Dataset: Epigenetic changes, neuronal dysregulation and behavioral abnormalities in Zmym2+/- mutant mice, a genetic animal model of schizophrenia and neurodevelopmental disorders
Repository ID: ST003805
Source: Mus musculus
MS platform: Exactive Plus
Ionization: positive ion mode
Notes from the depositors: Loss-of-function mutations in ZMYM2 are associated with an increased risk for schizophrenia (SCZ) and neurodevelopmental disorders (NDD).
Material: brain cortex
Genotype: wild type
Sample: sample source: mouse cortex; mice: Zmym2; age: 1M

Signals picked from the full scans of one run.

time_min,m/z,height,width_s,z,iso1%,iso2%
9.08,592.567,2.1e5,2,-,-,-
9.08,754.562,1.7e5,2,-,-,-
9.09,742.572,4.1e5,8,-,-,-
9.09,807.571,2.7e5,3,-,-,-
9.09,778.565,2.3e5,2,-,-,-
9.09,341.305,1.9e5,10,-,-,-
9.10,678.539,3.4e5,4,-,-,-
9.11,869.654,3.4e5,5,-,-,-
9.11,449.154,2.4e5,7,-,-,-
9.11,750.579,1.9e5,2,-,-,-
9.11,821.589,6.1e5,7,2,65,-
9.12,677.531,5.2e5,3,-,-,-
9.12,772.564,7.0e5,4,-,-,-
9.12,627.507,3.9e5,3,-,-,-
9.12,910.630,3.2e5,3,-,-,-
9.12,868.652,6.7e5,2,-,-,-
9.12,735.659,3.2e5,4,-,-,-
9.13,848.556,5.6e5,5,1,52,-
9.13,327.289,1.3e5,2,-,-,-
9.13,788.027,4.2e5,5,2,68,-
9.13,343.295,2.9e5,10,-,-,-
9.14,600.519,5.9e5,5,-,-,-
9.14,808.548,2.6e5,2,2,141,-
9.14,807.508,2.3e5,4,-,-,-
9.14,812.061,2.3e5,3,-,-,-
9.15,714.542,2.1e5,2,-,-,-
9.15,833.083,2.1e5,5,-,-,-
9.15,574.556,2.0e5,4,-,-,-
9.15,740.550,1.9e5,3,-,-,-
9.15,331.284,3.1e5,7,-,-,-
9.15,850.556,2.2e5,4,-,-,-
9.15,882.599,1.8e5,4,1,77,-
9.15,767.538,1.7e5,4,-,-,-
9.15,655.469,1.4e5,3,-,-,-
9.15,538.539,1.3e5,4,-,-,-
9.16,772.524,5.5e5,3,1,54,-
9.16,806.505,4.6e5,5,-,-,-
9.16,648.555,4.4e5,2,1,38,-
9.16,611.543,4.2e5,4,1,29,-
9.16,601.523,3.7e5,5,-,-,-
